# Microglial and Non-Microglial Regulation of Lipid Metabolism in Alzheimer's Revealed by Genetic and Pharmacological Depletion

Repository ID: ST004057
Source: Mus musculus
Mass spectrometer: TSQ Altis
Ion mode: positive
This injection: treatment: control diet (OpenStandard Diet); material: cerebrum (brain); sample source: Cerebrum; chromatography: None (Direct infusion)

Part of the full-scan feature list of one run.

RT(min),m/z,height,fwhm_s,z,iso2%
5.28,968.3,2.7e5,8,-,-
5.28,920.4,2.5e5,303,-,-
5.28,728.3,2.5e5,7,-,-
5.28,620.9,2.4e5,10,-,-
5.29,629.3,2.9e5,14,-,-
5.30,617.4,2.9e5,15,-,-
5.30,651.7,2.6e5,9,-,-
5.30,978.7,2.6e5,271,-,-
5.32,822.8,6.9e5,11,-,-
5.32,913.5,4.1e5,9,-,-
5.32,917.3,3.0e5,16,-,-
5.32,936.0,2.8e5,11,-,-
5.32,892.5,2.7e5,53,-,-
5.32,703.5,2.4e5,12,-,-
5.33,824.6,7.9e5,269,-,-
5.33,826.6,5.2e5,326,-,-
5.33,969.8,3.1e5,19,-,-
5.33,885.7,2.8e5,19,-,-
5.34,687.5,4.1e5,23,-,-
5.36,988.1,2.5e5,18,-,-
5.37,602.4,3.1e5,25,-,-
5.37,891.2,2.6e5,35,-,-
5.38,991.3,2.4e5,18,-,-
5.38,637.3,2.4e5,21,-,-
5.38,888.1,2.4e5,21,-,-
5.40,660.3,3.1e5,4,-,-
5.40,918.0,2.6e5,7,-,-
5.41,647.3,3.4e5,8,-,-
5.41,941.4,2.6e5,20,-,-
5.41,677.2,2.5e5,39,-,-
5.41,939.6,2.4e5,28,-,-
5.41,904.3,2.4e5,7,-,-
5.42,601.0,2.7e5,18,-,-
5.44,895.4,4.1e5,58,-,-
5.44,882.8,2.7e5,12,-,-
5.44,911.5,2.7e5,27,-,-
5.44,962.2,2.6e5,4,-,-
5.44,645.3,2.5e5,17,-,-
5.45,856.6,5.9e5,67,-,-
5.45,619.4,5.6e5,5,-,-
5.45,620.4,4.8e5,6,-,-
5.45,749.9,3.7e5,10,-,-
5.45,968.9,2.9e5,6,-,-
5.45,927.9,2.7e5,18,-,-
5.45,686.0,2.4e5,9,-,-
5.46,910.2,2.6e5,22,-,-
5.46,908.6,2.5e5,42,-,-
5.46,925.6,2.4e5,12,-,-
5.48,878.2,2.7e5,18,-,-
5.48,929.5,2.6e5,13,-,-
5.49,860.6,6.8e5,310,-,-
5.49,915.3,2.8e5,9,-,-
5.50,964.2,3.0e5,16,1,-
5.50,981.6,2.9e5,13,-,-
5.50,935.0,2.8e5,26,-,-
5.50,903.5,2.7e5,49,-,-
5.50,960.6,2.6e5,59,1,-
5.50,927.5,2.6e5,66,-,-
5.50,906.3,2.5e5,30,-,-
5.52,953.0,4.0e5,11,-,-
5.52,901.6,3.0e5,310,-,-
5.52,717.0,2.9e5,14,-,-
5.52,933.7,2.9e5,34,-,-
5.52,871.0,2.6e5,6,-,-
5.52,900.3,2.5e5,10,-,-
5.52,930.3,2.4e5,16,-,-
5.52,954.8,2.4e5,11,1,-
5.52,964.6,2.4e5,289,1,-
5.52,987.5,2.4e5,54,-,-
5.53,828.6,7.7e5,40,1,-
5.53,688.9,2.8e5,16,-,-
5.53,906.7,2.8e5,37,-,-
5.53,634.3,2.5e5,8,-,-
5.54,629.5,4.1e5,33,-,-
5.54,975.0,2.5e5,14,-,-
5.56,732.9,3.8e5,10,-,-
5.56,898.9,2.8e5,12,-,-
5.56,879.9,2.5e5,14,-,-
5.56,947.6,2.5e5,19,-,-
5.56,932.5,2.4e5,62,-,-
5.57,620.4,5.0e5,3,-,-
5.57,621.3,4.4e5,13,-,-
5.57,930.9,3.5e5,6,-,-
5.58,730.6,9.1e5,42,-,-
5.58,717.5,4.7e5,17,-,-
5.58,852.9,3.1e5,8,-,-
5.58,937.5,3.0e5,34,-,-
5.58,910.7,2.9e5,31,-,-
5.58,990.7,2.8e5,22,-,-
5.60,880.6,4.6e5,298,-,-
5.60,969.4,3.2e5,22,-,-
5.60,955.6,3.1e5,51,1,-
5.60,867.0,2.6e5,30,-,-
5.60,972.1,2.5e5,9,-,-
5.60,978.2,2.4e5,36,-,-
5.61,868.6,6.0e5,8,1,-
5.61,745.5,4.3e5,42,-,-
5.61,914.2,2.9e5,9,-,-
5.61,633.5,2.5e5,28,-,-
5.62,687.7,3.1e5,19,-,-
5.62,915.6,3.1e5,10,-,-
5.62,929.6,2.6e5,23,-,-
5.62,988.4,2.5e5,20,-,-
5.62,969.7,2.5e5,8,-,-
5.62,994.6,2.4e5,26,-,-
5.64,896.8,3.6e5,6,-,-
5.64,936.6,3.0e5,36,-,-
5.64,997.1,2.6e5,20,-,-
5.64,973.3,2.4e5,50,-,-
5.65,730.3,4.7e5,5,-,-
5.65,871.6,3.6e5,304,-,-
5.65,877.6,2.7e5,78,-,-
5.66,827.3,3.9e5,10,-,-
5.66,947.0,2.7e5,7,-,-
5.66,952.6,2.6e5,47,-,-
5.66,970.7,2.5e5,13,-,-
5.68,888.4,2.8e5,8,-,-
5.68,904.2,2.4e5,10,-,-
5.68,893.9,2.4e5,6,-,-
5.70,897.7,3.9e5,10,-,-
5.70,970.4,3.2e5,25,-,-
5.70,687.2,3.1e5,43,-,-
5.70,995.9,2.4e5,18,1,-
5.72,899.4,4.6e5,12,-,-
5.72,874.5,2.8e5,23,-,-
5.72,904.9,2.7e5,10,-,-
5.72,883.7,2.6e5,34,-,-
5.72,705.9,2.5e5,9,-,-
5.72,918.4,2.5e5,14,-,-
5.72,651.0,2.4e5,6,-,-
5.73,721.0,2.8e5,10,-,-
5.73,667.5,2.6e5,12,-,-
5.73,881.5,2.6e5,56,-,-
5.73,923.6,2.6e5,34,-,-
5.73,921.6,2.6e5,47,-,-
5.73,728.9,2.5e5,23,-,-
5.73,987.1,2.4e5,10,-,-
5.74,750.8,3.8e5,7,-,-
5.74,704.2,3.5e5,12,-,-
5.74,900.9,2.7e5,4,-,-
5.74,965.8,2.5e5,24,-,-
5.76,945.6,3.3e5,7,-,-
5.76,946.7,3.2e5,34,-,-
5.76,944.3,2.9e5,27,-,-
5.76,645.5,2.7e5,331,-,-
5.77,751.8,4.9e5,19,-,-
5.77,898.5,4.1e5,26,-,-
5.77,896.0,3.0e5,6,-,-
5.78,934.5,2.5e5,47,-,-
5.80,945.9,3.5e5,317,-,-
5.81,894.6,3.0e5,25,-,-
5.81,912.8,2.9e5,53,-,-
5.81,717.1,2.9e5,18,-,-
5.82,732.0,3.7e5,6,-,-
5.82,962.5,2.5e5,31,-,-
5.82,904.6,2.4e5,24,-,-
5.84,970.8,2.7e5,14,-,-
5.84,947.0,2.6e5,6,-,-
5.84,954.5,2.4e5,38,-,-
5.85,669.1,3.1e5,4,-,-
5.85,729.2,3.0e5,21,-,-
5.86,920.7,2.5e5,7,-,-
5.86,942.1,2.4e5,6,-,-
5.88,969.9,2.7e5,22,-,-
5.88,879.7,2.6e5,23,-,-
5.88,975.8,2.4e5,31,-,-
5.89,746.6,1.4e6,29,-,-
5.89,717.8,3.1e5,20,-,-
5.89,935.5,2.5e5,60,-,-
5.91,942.9,2.7e5,29,-,-
5.91,991.0,2.5e5,48,-,-
5.92,896.1,3.9e5,7,1,-
5.92,929.8,2.9e5,12,-,-
5.92,981.5,2.5e5,38,-,-
5.92,916.3,2.4e5,25,1,-
5.93,728.2,3.3e5,42,-,-
5.93,877.0,2.6e5,26,-,-
5.93,974.2,2.5e5,17,-,-
5.95,601.0,2.8e5,9,-,-
5.96,914.2,3.4e5,7,-,-
5.96,884.9,2.8e5,20,-,-
5.96,912.3,2.6e5,14,-,-
5.96,986.7,2.5e5,334,-,-
5.96,601.8,2.4e5,5,-,-
5.97,898.7,3.7e5,30,-,-
5.97,715.7,2.5e5,16,-,-
5.99,750.7,8.1e5,13,-,-
5.99,876.2,2.8e5,23,-,-
5.99,667.3,2.7e5,19,-,-
5.99,890.7,2.7e5,58,-,-
5.99,951.6,2.4e5,17,-,-
6.01,719.0,2.9e5,19,-,-
6.01,883.7,2.8e5,37,-,-
6.03,824.2,3.9e5,10,-,-
6.03,895.2,3.0e5,30,-,-
6.03,859.8,2.6e5,14,-,-
6.03,964.5,2.5e5,26,-,-
6.03,987.9,2.4e5,41,-,-
6.04,946.7,3.4e5,10,-,-
6.04,929.5,2.7e5,14,-,-
6.04,677.5,2.4e5,11,-,-
6.05,719.6,2.9e5,18,-,-
6.05,935.1,2.4e5,6,-,-
6.05,941.8,2.4e5,8,-,-
6.05,947.3,2.4e5,3,-,-
6.07,865.6,3.2e5,27,-,-
6.07,922.7,2.5e5,22,-,-
6.08,887.5,2.7e5,67,-,-
6.08,872.3,2.6e5,7,-,-
6.08,977.6,2.4e5,20,-,-
6.09,690.6,2.9e5,29,-,-
6.09,906.8,2.4e5,11,-,-
6.11,825.6,4.7e5,67,-,-
6.11,720.3,2.4e5,14,-,-
6.12,827.6,3.9e5,52,-,-
6.12,991.9,2.5e5,27,-,-
6.12,910.2,2.4e5,20,-,-
6.13,868.6,3.2e5,51,-,-
6.13,998.9,2.5e5,26,-,-
6.15,748.8,8.8e5,26,-,-
6.15,884.5,4.0e5,393,-,-
6.15,892.0,2.6e5,16,-,-
6.16,932.8,2.5e5,35,-,-
6.16,882.2,2.5e5,4,-,-
6.17,688.9,2.8e5,7,-,-
6.17,615.5,2.4e5,81,-,-
6.19,904.7,3.0e5,11,-,-
6.19,947.0,2.8e5,14,-,-
6.19,897.1,2.5e5,7,-,-
6.20,972.7,2.6e5,23,-,-
6.20,971.6,2.4e5,18,-,-
6.21,959.0,2.7e5,23,-,-
6.21,987.3,2.6e5,14,-,-
6.21,918.7,2.5e5,26,-,-
6.23,869.6,3.6e5,61,-,-
6.23,892.8,2.7e5,13,-,-
6.23,999.4,2.4e5,24,-,-
6.23,937.3,2.4e5,41,-,-
6.24,941.9,2.9e5,15,-,-
6.24,980.6,2.8e5,58,-,-
6.24,874.2,2.7e5,10,-,-
6.24,891.5,2.6e5,95,-,-
6.24,889.7,2.6e5,18,-,-
6.24,990.7,2.4e5,18,-,-
6.25,871.1,2.8e5,7,-,-
6.25,857.1,2.8e5,15,-,-
6.25,875.5,2.7e5,39,-,-
6.25,729.1,2.7e5,15,-,-
6.25,976.8,2.4e5,38,-,-
6.27,750.4,1.2e6,24,-,-
6.27,717.2,3.1e5,11,-,-
6.27,925.6,2.8e5,40,-,-
6.27,931.6,2.6e5,199,-,-
6.27,885.9,2.5e5,22,-,-
6.27,964.0,2.5e5,15,1,-
6.27,934.0,2.4e5,6,-,-
6.28,730.5,7.7e5,34,-,-
6.28,913.6,5.1e5,13,-,-
6.28,879.5,3.5e5,37,-,-
6.28,661.5,2.7e5,8,-,-
6.28,677.3,2.5e5,30,-,-
6.29,897.5,5.0e5,54,1,-
6.29,902.6,3.0e5,47,-,-
6.31,721.5,3.3e5,38,-,-
6.31,958.3,2.7e5,50,-,-
6.32,600.3,4.6e5,9,-,-
6.32,601.4,4.2e5,194,-,-
6.32,868.8,3.2e5,8,-,-
6.32,689.8,2.8e5,17,-,-
6.32,912.0,2.8e5,6,1,-
6.32,949.5,2.7e5,22,1,-
6.32,911.1,2.5e5,23,-,-
6.32,974.8,2.5e5,16,-,-
6.32,714.3,2.4e5,10,-,-
6.33,900.8,4.1e5,9,-,-
6.33,716.5,3.9e5,36,-,-
6.33,637.4,3.1e5,15,-,-
6.33,691.3,2.9e5,15,-,-
6.33,998.5,2.5e5,30,-,-
6.33,983.7,2.4e5,196,-,-
6.35,749.3,1.0e6,258,-,-
6.35,716.2,3.1e5,6,-,-
6.36,860.3,4.1e5,8,-,-
6.36,934.7,2.9e5,14,-,-
6.36,943.6,2.6e5,15,-,-
6.36,941.5,2.5e5,28,-,-
6.36,720.6,2.5e5,34,-,-
6.37,687.6,3.9e5,45,-,-
6.37,912.8,3.3e5,8,-,-
6.37,886.6,2.7e5,40,-,-
6.37,958.6,2.6e5,16,-,-
6.39,930.7,3.0e5,63,-,-
6.39,938.6,2.8e5,333,-,-
6.39,973.1,2.6e5,46,-,-
6.40,870.6,4.4e5,84,-,-
6.40,971.3,3.0e5,82,-,-
6.40,996.6,2.6e5,191,-,-
6.41,878.1,2.9e5,14,-,-
6.41,920.7,2.6e5,204,-,-
6.41,933.2,2.6e5,10,-,-
6.43,748.7,9.9e5,9,-,-
6.43,987.3,2.8e5,15,-,-
6.43,906.8,2.7e5,9,-,-
6.43,934.2,2.6e5,8,-,-
6.43,678.1,2.4e5,36,-,-
6.44,710.3,8.4e5,10,-,-
6.44,826.6,4.8e5,34,-,-
6.44,869.9,3.0e5,7,-,-
6.44,889.9,2.8e5,11,-,-
6.44,982.5,2.5e5,20,-,-
6.45,778.3,9.2e5,7,-,-
6.45,824.2,5.1e5,17,-,-
6.45,721.7,3.1e5,6,-,-
6.45,970.1,2.8e5,6,-,-
6.45,905.5,2.7e5,14,-,-
6.45,715.4,2.6e5,33,-,-
6.47,749.7,5.9e5,5,-,-
6.47,718.6,3.4e5,36,-,-
6.48,945.6,3.9e5,38,-,-
6.48,942.7,3.1e5,20,-,-
6.48,969.0,2.6e5,23,-,-
6.49,892.3,3.5e5,19,-,-
6.49,952.1,2.5e5,32,-,-
6.49,866.9,2.5e5,10,-,-
6.51,896.4,4.6e5,14,-,-
6.51,706.5,2.9e5,58,-,-
6.51,873.2,2.5e5,15,-,-
6.51,930.5,2.4e5,6,-,-
6.52,946.1,3.4e5,27,-,-
6.52,877.7,2.6e5,19,-,-
6.52,991.6,2.4e5,14,-,-
6.53,970.5,3.6e5,41,-,-
6.53,870.0,2.9e5,5,-,-
6.53,889.5,2.7e5,6,-,-
6.53,903.8,2.5e5,21,-,-
6.53,988.6,2.5e5,51,-,-
6.53,956.4,2.5e5,16,-,-
6.53,686.5,2.4e5,21,-,-
6.55,912.8,3.2e5,10,-,-
6.55,966.8,3.1e5,16,-,-
6.55,971.1,3.0e5,13,-,-
6.55,859.4,2.8e5,17,-,-
6.55,729.0,2.6e5,14,-,-
6.56,948.8,2.9e5,20,-,-
6.56,712.8,2.8e5,9,-,-
6.56,715.7,2.8e5,7,-,-
6.56,647.5,2.5e5,42,-,-
6.56,648.4,2.4e5,26,-,-
6.57,913.6,3.6e5,6,-,-
6.57,971.8,3.1e5,12,-,-
6.57,919.5,2.4e5,167,-,-
6.59,827.6,7.0e5,6,-,-
6.59,721.4,2.6e5,10,-,-
6.59,974.3,2.5e5,34,-,-
6.59,891.7,2.5e5,10,-,-
6.60,750.4,1.1e6,171,-,-
6.60,951.8,2.5e5,150,-,-
6.61,945.7,5.0e5,151,-,-
6.61,639.2,3.8e5,6,-,-
6.61,718.2,3.6e5,25,1,-
6.61,906.6,2.8e5,181,-,-
6.61,909.5,2.6e5,206,-,-
6.61,960.5,2.6e5,26,1,-
6.61,898.9,2.6e5,4,-,-
6.61,875.5,2.5e5,17,-,-
6.61,902.5,2.4e5,7,-,-
6.63,688.5,3.5e5,50,-,-
6.63,934.1,2.8e5,10,-,-
6.63,988.0,2.7e5,147,-,-
6.63,936.7,2.6e5,31,-,-
6.63,953.5,2.6e5,337,-,-
6.64,748.9,7.8e5,12,-,-
6.64,667.4,3.2e5,19,1,-
6.64,645.5,2.9e5,28,1,-
6.64,887.6,2.5e5,156,-,-
6.64,972.7,2.4e5,10,-,-
6.65,866.5,3.2e5,37,-,-
6.65,882.6,3.1e5,23,-,-
6.65,727.8,3.0e5,8,-,-
6.65,966.4,2.6e5,23,-,-
6.65,955.7,2.6e5,19,-,-
6.65,984.5,2.6e5,197,1,-
6.67,885.6,3.7e5,26,-,-
6.67,889.0,2.7e5,22,-,-
6.68,822.6,7.8e5,192,1,-
6.68,717.5,4.2e5,29,-,-
6.68,915.7,3.2e5,26,-,-
6.68,971.3,3.2e5,19,-,-
6.68,969.4,3.2e5,24,-,-
6.68,898.1,3.0e5,16,-,-
6.68,669.2,2.9e5,6,-,-
6.68,910.3,2.4e5,14,-,-
6.69,913.8,6.0e5,176,-,-
6.69,750.8,4.9e5,13,-,-
6.69,687.1,3.1e5,30,-,-
6.69,912.4,3.0e5,14,-,-
6.71,829.5,4.6e5,25,-,-
6.71,911.6,2.9e5,24,-,-
6.71,978.1,2.4e5,188,-,-
6.72,621.4,4.2e5,73,-,-
